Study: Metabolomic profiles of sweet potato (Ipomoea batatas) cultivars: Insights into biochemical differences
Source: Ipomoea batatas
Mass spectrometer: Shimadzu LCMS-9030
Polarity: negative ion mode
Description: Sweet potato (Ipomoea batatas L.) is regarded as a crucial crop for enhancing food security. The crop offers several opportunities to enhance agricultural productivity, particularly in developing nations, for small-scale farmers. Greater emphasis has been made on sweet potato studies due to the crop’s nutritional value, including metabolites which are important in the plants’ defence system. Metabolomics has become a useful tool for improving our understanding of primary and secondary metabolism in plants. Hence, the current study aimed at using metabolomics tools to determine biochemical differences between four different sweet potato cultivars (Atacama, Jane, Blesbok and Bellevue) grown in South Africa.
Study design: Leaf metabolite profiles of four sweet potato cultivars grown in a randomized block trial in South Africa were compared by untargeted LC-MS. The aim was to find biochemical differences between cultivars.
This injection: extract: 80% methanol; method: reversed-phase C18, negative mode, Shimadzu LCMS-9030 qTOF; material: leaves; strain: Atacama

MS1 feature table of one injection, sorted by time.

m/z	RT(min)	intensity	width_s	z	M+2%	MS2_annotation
449.268	7.72	1.6e5	9	1	5	C22H42O7P-
517.256	7.73	9.1e3	11	1	-
833.521	7.78	9.7e3	43	-	-	PI 34:2, C43H79O13P [M-H]-
834.524	7.80	4.7e3	24	-	-
355.159	7.84	8.1e3	6	1	12
442.167	7.84	4.2e3	8	-	-
837.485	7.88	8.1e3	16	1	-
709.338	7.99	6.9e3	11	1	14
619.258	8.01	9.2e3	7	1	-
913.592	8.01	4.8e3	10	-	-
959.598	8.01	4.4e4	11	1	19
949.569	8.02	1.5e4	9	1	49
115.920	8.03	1.1e4	26	-	-
475.285	8.03	1.0e4	11	1	9
116.928	8.03	9.6e3	117	-	-
311.202	8.03	5.8e3	6	1	-	C21H27O2-
705.452	8.04	5.1e3	28	1	-
193.051	8.04	4.6e3	7	1	-
409.312	8.05	1.0e4	6	1	-
473.284	8.05	3.5e4	6	1	-
134.894	8.05	5.6e3	11	-	-
100.933	8.06	9.7e3	13	-	-
144.923	8.09	6.4e3	40	-	-
591.263	8.13	1.2e4	5	1	11
403.286	8.20	7.2e3	5	1	-
736.494	8.47	6.7e3	15	-	-	C41H72NO8P [M-H]-
872.522	8.50	7.8e3	17	-	-
786.576	8.51	1.4e4	17	1	16	C43H80NO11-
740.570	8.51	4.2e3	17	1	-
776.547	8.52	8.7e3	17	-	-
873.525	8.54	4.4e3	18	-	-
451.284	8.55	6.8e3	18	-	-
477.300	8.56	6.3e3	14	-	-
383.190	8.60	4.2e3	8	1	-
409.312	8.90	4.7e4	7	1	5
691.436	8.92	5.5e3	18	-	-	PA 36:6, C39H65O8P [M-H]-
822.548	8.93	5.0e3	11	1	13
821.544	8.95	9.8e3	11	-	-
794.520	8.99	4.6e3	31	1	-
793.516	9.04	9.7e3	31	-	-
431.318	9.04	3.4e4	6	1	7
708.471	9.29	1.2e4	41	-	-
707.467	9.30	2.6e4	41	-	-	C40H68O8P-
355.322	9.41	1.2e4	6	-	-
839.501	9.41	6.7e3	16	-	-
962.616	9.45	4.5e3	10	-	-
843.532	9.46	5.2e3	29	-	-
961.613	9.47	7.4e3	11	-	-
833.521	9.62	1.0e4	28	-	-	PI 34:2, C43H79O13P [M-H]-
834.524	9.67	4.9e3	28	-	-
935.576	10.16	1.4e4	8	1	22
981.582	10.16	1.3e5	8	1	21
971.553	10.16	3.7e4	8	1	52
738.510	10.19	6.5e3	17	-	-
712.539	10.36	2.6e4	14	-	-
749.519	10.36	2.1e4	14	-	-
758.544	10.37	8.8e4	14	1	12	C41H76NO11-
748.516	10.37	4.6e4	14	-	-	C40H75NO9 [M+Cl]-
750.515	10.37	2.1e4	14	1	-
844.490	10.37	1.8e4	14	1	25
713.542	10.37	1.2e4	14	1	-
810.515	10.39	7.1e3	15	-	-
830.475	10.39	4.7e3	14	-	-
850.620	10.40	6.8e3	20	-	-
826.532	10.41	6.8e3	15	-	-	C42H77NNaO13-
814.643	10.43	4.8e3	18	1	-
860.649	10.44	1.1e4	20	1	20	C47H90NO12-
693.452	10.60	1.6e4	20	-	-	PA 36:5, C39H67O8P [M-H]-
820.532	10.61	4.8e3	11	-	-
819.529	10.63	9.8e3	11	-	-
694.455	10.64	7.5e3	19	-	-
817.505	10.72	7.1e3	21	-	-
794.520	10.72	4.2e3	40	-	-
815.501	10.73	3.1e4	21	1	-
793.516	10.75	7.6e3	28	-	-
707.467	10.97	2.2e4	22	-	-	C40H68O8P-
708.471	10.98	1.0e4	22	-	-
983.597	11.07	9.9e3	9	1	-
831.505	11.15	6.0e3	11	-	-
326.830	11.63	4.2e3	15	-	-
190.928	11.64	1.2e4	25	-	-
336.859	11.66	9.7e3	16	-	-
146.938	11.68	7.6e3	26	-	-
307.856	11.74	5.5e3	26	-	-
